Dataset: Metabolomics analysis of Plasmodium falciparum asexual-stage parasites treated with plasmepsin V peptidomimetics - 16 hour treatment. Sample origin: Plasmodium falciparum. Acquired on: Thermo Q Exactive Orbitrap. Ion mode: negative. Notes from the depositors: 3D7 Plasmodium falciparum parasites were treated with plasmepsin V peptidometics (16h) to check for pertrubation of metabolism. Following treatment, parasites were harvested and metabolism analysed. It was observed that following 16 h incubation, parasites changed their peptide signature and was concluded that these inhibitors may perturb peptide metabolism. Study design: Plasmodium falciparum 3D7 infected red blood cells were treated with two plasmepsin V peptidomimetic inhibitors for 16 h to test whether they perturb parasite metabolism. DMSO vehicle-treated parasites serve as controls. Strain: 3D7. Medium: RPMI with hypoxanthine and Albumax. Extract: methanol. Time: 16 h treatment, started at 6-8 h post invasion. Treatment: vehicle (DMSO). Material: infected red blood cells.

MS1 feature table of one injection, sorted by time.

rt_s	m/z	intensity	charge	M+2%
670	186.114	8.0e4	-	-
670	677.867	7.3e4	-	-
671	319.077	2.1e5	1	12
671	465.937	1.4e5	-	-
671	356.904	1.2e5	-	-
671	248.114	1.0e5	-	-
671	399.965	6.0e4	-	-
672	571.901	1.3e5	1	-
672	505.929	1.3e5	1	-
672	611.894	8.8e4	-	-
674	371.022	9.6e4	1	-
675	124.991	1.4e5	-	-
677	225.065	2.9e5	-	-
677	436.993	1.0e5	-	-
677	331.029	9.8e4	-	-
677	189.088	5.8e4	-	-
678	265.057	1.1e5	-	-
679	438.927	9.7e4	2	-
679	542.957	9.1e4	-	-
679	476.985	8.0e4	1	-
680	157.026	2.0e5	-	-
680	232.083	1.9e5	1	-
680	385.945	9.8e4	-	-
680	471.912	7.7e4	2	-
681	418.931	1.2e5	2	-
681	363.120	1.1e5	-	-
682	336.898	7.7e4	-	-
683	365.949	7.8e4	-	-
687	185.093	3.5e5	-	-
687	332.146	9.2e4	-	-
687	325.185	7.9e4	-	-
687	654.789	6.9e4	-	-
688	116.929	2.3e5	-	-
688	203.103	6.0e4	-	-
689	268.924	2.5e5	-	-
689	348.388	1.1e5	-	-
689	450.842	9.5e4	-	-
689	295.907	7.7e4	-	-
690	215.104	3.6e5	1	-
691	170.997	8.4e4	-	-
692	503.824	7.0e4	-	-
693	209.067	6.6e4	-	-
694	344.878	1.8e5	-	-
694	196.109	1.3e5	-	-
694	169.098	1.0e5	-	-
695	291.895	2.0e5	-	-
695	589.912	6.0e4	-	-
695	137.036	8.4e4	-	-
696	163.061	1.1e5	-	-
696	258.909	7.9e4	-	-
697	364.874	1.4e5	-	-
697	417.856	1.1e5	-	-
698	397.860	1.3e5	-	-
702	311.892	1.5e5	1	-
704	220.083	3.3e5	-	-
705	167.058	1.1e5	-	-
705	350.103	6.7e4	-	-
705	611.957	6.1e4	-	-
706	224.166	7.5e4	-	-
707	416.842	6.7e4	-	-
709	500.816	1.0e5	-	-
710	175.072	6.1e4	-	-
711	128.072	2.1e5	1	-
711	283.078	8.4e4	-	-
713	394.851	1.4e5	-	-
713	100.040	1.2e5	-	-
713	225.100	6.2e4	-	-
714	434.843	9.1e4	-	-
715	119.035	3.1e5	-	-
716	253.086	1.5e5	1	-
716	238.913	9.5e4	-	-
716	417.975	7.8e4	-	-
717	126.905	6.1e4	-	-
718	211.084	5.9e4	-	-
719	256.059	6.2e4	-	-
720	191.056	1.3e5	-	-
720	483.947	6.0e4	-	-
723	337.162	1.0e5	-	-
723	122.976	6.3e4	-	-
724	201.125	2.5e5	1	-
724	105.019	1.2e5	-	-
724	255.133	1.1e5	1	-
724	254.067	1.1e5	-	-
725	156.064	1.2e5	-	-
725	200.054	1.1e5	-	-
725	168.050	9.2e4	-	-
727	377.983	1.3e5	1	-
727	539.928	7.6e4	-	-
727	473.957	5.8e4	-	-
729	87.009	3.0e5	-	-
731	398.131	1.0e5	1	-
731	245.114	1.6e5	1	-
731	115.004	6.8e4	-	-
731	205.083	6.8e4	-	-
732	290.029	1.2e5	-	-
732	129.019	1.0e5	-	-
732	253.117	9.1e4	-	-
732	209.067	7.3e4	-	-
733	165.040	2.3e5	-	-
733	312.011	1.7e5	-	-
734	87.009	3.3e5	1	-
734	224.056	2.2e5	1	-
735	199.023	1.4e5	-	-
735	643.878	6.6e4	-	-
736	577.905	8.3e4	-	-
737	198.038	9.1e4	-	-
737	409.968	5.9e4	-	-
738	365.977	2.0e5	1	-
739	325.985	2.5e5	1	-
739	431.949	2.2e5	-	-
739	629.378	1.2e5	1	-
739	154.049	1.2e5	-	-
739	319.968	9.2e4	-	-
739	465.925	8.5e4	-	-
739	531.896	7.8e4	-	-
739	139.040	7.6e4	-	-
740	251.101	1.8e5	1	-
740	471.941	1.6e5	1	-
740	250.037	1.4e5	-	-
740	537.913	1.3e5	1	-
740	566.393	8.5e4	1	-
740	260.013	8.5e4	-	-
741	569.265	1.7e5	1	-
741	206.047	1.6e5	1	-
741	425.932	1.1e5	-	-
741	359.960	1.0e5	-	-
742	222.039	7.1e4	-	-
745	272.018	5.8e4	-	-
748	310.878	8.7e4	-	-
749	291.895	7.8e4	-	-
749	288.885	6.1e4	-	-
750	350.870	6.4e4	-	-
751	328.879	2.0e5	-	-
751	260.114	1.4e5	-	-
751	262.907	1.4e5	-	-
751	306.897	7.8e4	-	-
753	111.020	1.4e5	-	-
753	117.019	6.0e4	-	-
754	312.953	8.4e4	-	-
755	352.945	5.9e4	-	-
756	105.936	5.9e4	-	-
758	141.017	8.5e4	-	-
758	220.119	6.8e4	-	-
759	453.335	1.8e5	-	-
759	342.075	1.6e5	-	-
759	246.981	1.5e5	-	-
759	224.999	1.3e5	-	-
759	587.366	1.1e5	1	-
759	364.057	6.0e4	-	-
759	572.080	5.9e4	1	-
760	185.007	9.9e4	-	-
760	275.068	9.7e4	-	-
761	245.043	2.0e5	-	-
761	151.061	1.2e5	-	-
761	453.970	5.8e4	-	-
762	101.024	3.0e5	-	-
762	472.089	1.2e5	1	-
763	326.062	7.9e4	1	33
765	164.035	3.0e5	-	-
765	341.172	1.6e5	1	-
765	363.154	1.4e5	-	-
765	617.356	6.3e4	1	-
765	199.001	1.1e5	-	-
765	467.079	7.2e4	-	-
765	294.179	6.6e4	-	-
767	348.005	2.0e5	1	-
767	632.402	1.8e5	-	-
767	391.154	1.6e5	1	-
767	427.086	1.5e5	1	-
767	399.095	6.0e4	-	-
768	405.104	2.7e5	1	-
768	858.573	8.4e4	1	-
768	193.072	6.9e4	-	-
768	533.050	6.7e4	1	-
769	218.023	1.6e5	1	-
769	149.046	1.3e5	-	-
770	631.393	1.9e5	-	-
770	161.046	1.5e5	-	-
770	236.024	1.4e5	1	-
770	633.406	7.1e4	1	-
770	407.961	7.1e4	-	-
770	527.035	7.1e4	1	-
770	421.075	6.9e4	1	-
770	382.112	6.6e4	-	-
770	404.094	5.8e4	-	-
771	323.987	1.3e5	-	-
771	301.996	1.3e5	-	-
771	258.015	1.3e5	-	-
771	413.977	1.3e5	-	-
771	341.988	1.2e5	-	-
771	413.137	9.3e4	1	-
771	363.979	7.0e4	-	-
771	316.115	5.8e4	-	-
772	368.077	1.0e5	1	-
774	431.154	6.5e4	-	-
775	201.038	2.4e5	-	-
775	241.031	8.7e4	-	-
775	429.951	6.6e4	-	-
779	222.915	3.3e5	-	-
779	328.879	1.2e5	-	-
